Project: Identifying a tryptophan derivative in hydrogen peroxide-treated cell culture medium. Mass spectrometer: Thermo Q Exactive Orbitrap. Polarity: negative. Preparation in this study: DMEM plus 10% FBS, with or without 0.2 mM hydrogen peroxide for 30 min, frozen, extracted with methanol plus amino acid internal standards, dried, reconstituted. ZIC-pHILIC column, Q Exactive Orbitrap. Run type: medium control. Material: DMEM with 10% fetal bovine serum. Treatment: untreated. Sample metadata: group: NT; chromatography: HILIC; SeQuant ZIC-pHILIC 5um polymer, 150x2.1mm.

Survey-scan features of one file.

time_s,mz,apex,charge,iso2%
762,122.0349,1.7e5,-,-
762,136.0506,1.7e5,-,-
762,121.0509,1.6e5,-,-
762,120.0557,1.4e5,-,-
762,133.0508,1.4e5,-,-
762,157.0512,1.2e5,-,-
762,110.0349,1.2e5,-,-
762,134.0349,1.1e5,-,-
762,150.0663,1.1e5,-,-
762,130.0401,1.1e5,-,-
762,175.0618,1.0e5,-,-
762,186.0778,1.0e5,-,-
762,159.0668,9.7e4,-,-
762,81.0447,9.7e4,-,-
762,147.0666,8.9e4,-,-
762,90.0087,8.2e4,-,-
762,149.0459,7.8e4,-,-
762,162.0664,7.2e4,-,-
762,177.0774,6.4e4,-,-
762,190.0728,5.9e4,-,-
762,68.0130,5.7e4,-,-
762,202.0729,5.6e4,-,-
762,333.1685,5.5e4,-,-
762,187.0619,4.7e4,-,-
762,216.0887,4.3e4,-,-
762,161.0461,4.1e4,-,-
762,173.0826,3.9e4,-,-
762,158.0463,3.7e4,-,-
762,160.0621,3.6e4,-,-
762,213.0890,3.3e4,-,-
762,201.0776,3.1e4,-,-
762,96.0556,3.0e4,-,-
762,162.0777,3.0e4,-,-
762,167.0568,2.9e4,-,-
762,152.0457,2.8e4,-,-
762,174.0778,2.7e4,-,-
762,119.0240,2.5e4,-,-
762,243.0998,2.5e4,-,-
762,191.0932,2.5e4,-,-
762,164.0820,2.5e4,-,-
762,200.0936,2.5e4,-,-
762,111.0189,2.4e4,-,-
762,120.0193,2.4e4,-,-
762,193.0724,2.4e4,-,-
762,151.0616,2.4e4,-,-
763,453.0184,2.8e4,-,-
766,235.9914,1.1e5,-,-
766,194.9962,5.9e4,-,-
766,384.9572,3.0e4,-,-
766,176.9411,2.6e4,-,-
767,313.9692,6.1e4,-,-
767,158.9432,5.9e4,-,-
767,130.9976,4.4e4,-,-
767,315.9648,2.8e4,-,-
767,306.9796,2.6e4,-,-
767,214.9390,2.4e4,-,-
769,132.9860,2.2e5,1,-
769,94.9961,5.7e4,-,-
769,392.9432,5.6e4,-,-
769,94.9633,4.1e4,-,-
770,92.0243,1.9e5,1,8
770,111.0553,5.0e4,-,-
770,97.0396,4.7e4,-,-
770,125.0346,3.4e4,-,-
770,224.9155,2.6e4,-,-
771,71.0127,1.8e5,-,-
771,148.0507,1.7e5,1,-
771,275.0218,1.3e5,-,-
771,136.0232,1.1e5,-,-
771,108.0193,1.1e5,-,-
771,118.0400,1.0e5,-,-
771,123.0554,1.0e5,-,-
771,82.0400,9.8e4,-,-
771,171.0669,9.8e4,-,-
771,159.0668,9.7e4,-,-
771,105.0447,9.3e4,-,-
771,124.0506,8.1e4,-,-
771,95.0240,7.0e4,-,-
771,189.0776,6.2e4,-,-
771,196.9282,6.1e4,-,-
771,172.0621,5.9e4,-,-
771,154.9952,5.8e4,-,-
771,138.0663,5.8e4,-,-
771,121.0397,5.6e4,-,-
771,198.0779,5.1e4,-,-
771,72.9920,5.0e4,-,-
771,163.0239,5.0e4,-,-
771,144.0557,4.9e4,-,-
771,117.0196,4.6e4,-,-
771,160.0507,4.3e4,-,-
771,116.0243,4.2e4,-,-
771,146.0714,4.1e4,-,-
771,308.9921,3.8e4,-,-
771,108.0386,3.8e4,-,-
771,173.0461,3.7e4,-,-
771,184.0623,3.5e4,-,-
771,386.9700,3.4e4,-,-
771,93.0083,3.3e4,-,-
771,106.0199,3.2e4,-,-
771,161.0824,3.2e4,-,-
771,108.0556,3.1e4,-,-
771,134.0714,3.0e4,-,-
771,188.0572,3.0e4,-,-
771,135.0552,3.0e4,-,-
771,165.0773,3.0e4,-,-
771,274.0253,2.9e4,-,-
771,146.0349,2.8e4,-,-
771,204.0885,2.7e4,-,-
771,214.0730,2.7e4,-,-
771,228.0888,2.7e4,-,-
771,210.0781,2.6e4,-,-
771,225.0891,2.5e4,-,-
771,139.0503,2.4e4,-,-
771,69.0083,2.4e4,-,-
771,148.0618,2.4e4,-,-
771,183.0670,2.3e4,-,-
771,164.0457,2.3e4,-,-
773,119.0161,5.3e4,-,-
773,252.9729,4.7e4,-,-
773,238.9101,3.4e4,-,-
773,267.0359,2.4e4,-,-
774,182.9961,1.7e5,-,-
774,309.0959,4.9e4,-,-
774,115.0247,2.8e4,-,-
776,230.9908,2.2e5,-,-
776,118.9505,1.2e5,-,-
776,152.9262,8.6e4,-,-
776,336.8878,4.9e4,-,-
776,308.9686,4.7e4,-,-
776,356.9998,3.9e4,-,-
776,308.0988,3.1e4,-,-
776,220.8994,2.4e4,-,-
777,272.9474,9.2e4,-,-
777,303.0123,4.8e4,-,-
777,198.9173,4.5e4,-,-
777,315.9580,2.7e4,-,-
778,96.9855,1.0e5,-,-
778,316.9543,9.8e4,-,-
778,91.0389,8.7e4,-,-
778,136.9485,8.4e4,-,-
778,276.8953,5.1e4,-,-
778,171.0669,4.2e4,-,-
778,159.0667,4.2e4,-,-
778,216.9155,3.2e4,-,-
780,203.0667,6.9e4,-,-
780,356.8619,5.7e4,-,-
780,412.8826,5.2e4,-,-
780,157.0512,4.4e4,-,-
780,454.8391,3.8e4,-,-
780,434.8647,2.9e4,-,-
780,280.0356,2.4e4,-,-
781,289.0331,1.5e5,1,-
781,96.9509,1.2e5,-,-
781,204.0638,6.4e4,-,-
781,387.0103,3.0e4,-,-
782,266.9582,9.0e4,-,-
782,536.0347,6.6e4,-,-
782,180.9512,4.4e4,-,-
782,338.9888,2.9e4,-,-
784,314.9055,1.3e5,-,-
784,246.9679,9.6e4,-,-
784,326.9346,6.8e4,-,-
784,535.0383,6.6e4,-,-
784,194.9950,2.5e4,-,-
784,324.9454,2.5e4,-,-
785,145.0510,1.2e5,-,-
785,266.9676,1.1e5,-,-
785,91.0389,8.6e4,-,-
785,159.0669,4.4e4,-,-
785,308.0576,2.4e4,-,-
787,321.0635,9.0e4,1,-
787,196.0122,4.9e4,-,-
788,435.1259,1.6e5,1,-
788,282.0203,1.1e5,1,23
788,352.8905,9.8e4,-,-
788,394.8467,9.1e4,-,-
788,255.9127,7.4e4,-,-
788,196.8942,6.8e4,-,-
788,235.0134,6.1e4,-,-
788,139.0061,3.6e4,-,-
788,314.9802,2.6e4,-,-
788,125.0233,2.5e4,-,-
790,161.0446,1.6e5,-,-
790,201.0374,1.6e5,-,-
790,282.5186,1.3e5,2,-
790,359.1198,8.0e4,-,-
790,98.9727,7.2e4,-,-
790,219.0356,5.8e4,-,-
790,93.0179,5.3e4,-,-
790,283.0298,4.9e4,-,-
790,362.9967,4.4e4,-,-
790,221.0598,4.2e4,-,-
790,196.9501,4.2e4,-,-
790,367.1056,3.9e4,-,-
790,396.9921,3.9e4,-,-
790,135.9441,3.4e4,-,-
790,296.8695,3.4e4,-,-
790,99.0076,2.4e4,-,-
790,320.0672,2.3e4,-,-
791,299.0150,1.9e5,1,-
791,355.0106,1.1e5,-,-
791,91.0389,9.3e4,-,-
791,272.9240,8.2e4,-,-
791,263.0384,7.8e4,-,-
791,285.0189,6.3e4,-,-
791,332.8909,5.7e4,-,-
791,361.0075,5.4e4,-,-
791,256.9101,5.0e4,-,-
791,392.8580,3.7e4,-,-
791,158.9245,3.4e4,-,-
791,256.9173,3.2e4,-,-
791,198.0038,2.7e4,-,-
791,215.0323,2.5e4,-,-
792,175.9457,6.5e4,-,-
792,315.8796,4.1e4,-,-
792,418.9744,2.6e4,-,-
792,194.8962,2.4e4,-,-
794,96.9510,1.1e5,-,-
794,161.0083,5.4e4,-,-
794,96.9417,3.6e4,-,-
796,91.0389,8.5e4,-,-
796,184.0009,5.5e4,-,-
798,152.9854,1.6e5,-,-
798,96.9509,9.7e4,-,-
798,369.9772,2.7e4,-,-
798,289.1155,2.6e4,-,-
800,272.0001,1.6e5,-,-
800,276.0071,5.7e4,-,-
800,374.8473,5.0e4,-,-
802,96.9857,9.1e4,-,-
803,181.0135,3.4e4,-,-
804,98.9657,7.6e4,-,-
807,80.9641,9.6e4,-,-
809,274.0006,1.5e5,-,-
809,273.0036,1.2e5,-,-
809,170.9961,5.9e4,-,-
809,274.0102,5.8e4,-,-
809,273.0130,4.4e4,-,-
810,333.9771,5.4e4,-,-
810,89.0364,4.6e4,-,-
810,332.9801,4.3e4,-,-
810,337.0002,2.7e4,-,-
810,416.9668,2.6e4,-,-
813,356.9997,1.1e5,1,-
813,426.0780,5.0e4,-,-
813,434.1048,3.3e4,-,-
814,241.0117,1.4e5,-,-
814,403.9923,7.9e4,1,-
814,196.9282,5.4e4,-,-
814,425.0811,4.6e4,-,-
814,430.0978,3.0e4,-,-
816,219.5622,6.8e4,2,-
817,96.9858,7.2e4,-,-
817,402.9954,6.3e4,-,-
817,94.9964,4.8e4,-,-
818,440.1329,1.2e5,1,-
818,136.9611,7.1e4,-,-
818,199.9687,2.4e4,-,-
820,91.0390,8.5e4,-,-
820,238.9102,3.9e4,-,-
821,184.9850,2.2e5,-,-
822,312.8912,1.3e5,1,8
822,253.9238,5.0e4,1,-
822,262.9630,5.0e4,-,-
824,234.9134,2.2e5,-,-
824,330.9018,1.7e5,1,9
824,348.9124,8.7e4,-,-
824,158.9432,7.9e4,-,-
824,96.9512,6.4e4,-,-
824,94.9630,4.7e4,-,-
824,270.9348,3.8e4,-,-
824,408.8794,3.4e4,-,-
824,191.0191,2.9e4,-,-
824,426.8900,2.9e4,-,-
825,192.9190,3.5e4,-,-
825,254.9211,3.5e4,-,-
826,196.9282,5.4e4,-,-
826,156.9422,4.1e4,-,-
826,154.9465,4.1e4,-,-
828,224.9155,2.6e4,-,-
829,91.0389,8.7e4,-,-
831,96.9854,5.8e4,-,-
832,149.0082,1.4e5,-,-
832,118.9975,5.2e4,-,-
833,339.0636,5.6e4,-,-
833,196.9283,5.5e4,-,-
833,338.0668,5.3e4,-,-
833,212.8343,3.3e4,-,-
833,289.0679,3.0e4,-,-
835,200.9857,3.2e4,-,-
836,205.8321,2.4e4,-,-
836,140.9646,2.4e4,-,-
839,96.9418,9.4e4,-,-
839,272.9215,5.0e4,-,-
839,426.8804,3.9e4,1,-
839,238.9007,2.8e4,-,-
840,254.9037,9.0e4,-,-
840,271.9250,5.6e4,1,-
842,96.9415,8.5e4,-,-
842,132.8668,7.3e4,-,-
843,216.9090,1.1e5,-,-
843,330.8925,5.9e4,1,-
843,236.0232,3.7e4,-,-
845,134.8638,4.3e4,-,-
845,253.9142,3.0e4,-,-
845,353.0047,2.9e4,-,-
845,139.0391,2.6e4,-,-
846,168.9804,1.4e5,-,-
846,93.0178,5.3e4,-,-
846,404.0442,2.6e4,-,-
846,405.0413,2.4e4,-,-
848,621.1798,2.1e5,1,9
848,310.0855,1.6e5,-,-
848,616.1629,7.2e4,-,-
848,617.1665,5.7e4,-,-
848,94.9965,4.5e4,-,-
848,634.1254,3.9e4,-,-
848,96.9856,3.7e4,-,-
849,163.0616,2.0e5,1,-
849,91.0290,1.9e5,-,-
849,122.0349,1.7e5,1,-
849,148.0506,1.4e5,-,-
849,619.1731,1.2e5,1,-
849,186.0778,9.4e4,1,-
849,123.0553,8.5e4,-,-
849,150.0663,8.1e4,-,-
849,159.0667,8.1e4,-,-
849,68.0130,7.9e4,-,-
849,149.0459,7.2e4,-,-
849,147.0666,6.9e4,-,-
849,107.0240,6.9e4,-,-
849,95.0240,6.7e4,-,-
849,172.0621,6.5e4,-,-
849,162.0664,5.7e4,-,-
849,138.0663,5.3e4,-,-
849,710.1107,5.0e4,1,38
849,190.0727,4.8e4,-,-
849,161.0460,3.8e4,-,-
849,117.0195,3.8e4,-,-
849,173.0826,3.8e4,-,-
849,144.0557,3.5e4,-,-
849,308.5806,3.5e4,-,-
849,125.0345,3.3e4,-,-
849,134.0713,3.3e4,-,-
849,161.0823,3.1e4,-,-
849,184.0622,2.9e4,-,-
849,146.0350,2.7e4,-,-
849,165.0773,2.7e4,-,-
849,676.0537,2.6e4,-,-
849,119.0240,2.5e4,-,-
849,162.0776,2.3e4,-,-
851,92.0243,2.2e5,1,-
851,136.0506,1.9e5,-,-
851,121.0509,1.3e5,-,-
851,110.0349,1.3e5,-,-
851,108.0192,1.2e5,-,-
851,157.0511,1.1e5,-,-
851,82.0400,1.1e5,-,-
851,134.0349,1.0e5,-,-
851,81.0447,9.0e4,-,-
851,96.9420,8.9e4,-,-
851,309.0822,8.7e4,2,-
851,124.0505,8.5e4,-,-
851,90.0087,8.4e4,-,-
851,175.0618,7.7e4,-,-
851,177.0774,6.0e4,-,-
851,82.0287,5.8e4,-,-
851,111.0553,5.7e4,-,-
851,97.0395,4.8e4,-,-
851,308.0790,4.6e4,-,-
851,94.9630,4.5e4,-,-
851,618.1702,4.4e4,-,-
851,188.0571,3.3e4,-,-
851,137.0346,3.3e4,-,-
851,160.0620,3.2e4,-,-
851,675.0547,3.2e4,-,-
851,173.0462,3.1e4,-,-
851,108.0556,2.7e4,-,-
851,674.0564,2.6e4,-,-
851,152.0456,2.5e4,-,-
851,135.0666,2.5e4,-,-
851,111.0189,2.4e4,-,-
851,140.0455,2.4e4,-,-
852,635.1232,3.4e4,-,-
855,107.0432,1.5e5,1,-
855,133.0509,1.4e5,-,-
855,120.0556,1.2e5,-,-
855,118.0400,8.5e4,-,-
855,171.0669,8.1e4,-,-
855,105.0447,8.0e4,-,-
855,159.0667,7.8e4,-,-
855,189.0775,6.0e4,-,-
855,202.0728,5.2e4,-,-
855,121.0396,5.1e4,-,-
855,187.0619,4.0e4,-,-
855,160.0507,3.7e4,-,-
855,116.0243,3.6e4,-,-
855,106.0200,3.5e4,-,-
855,146.0714,3.5e4,-,-
855,174.0777,2.9e4,-,-
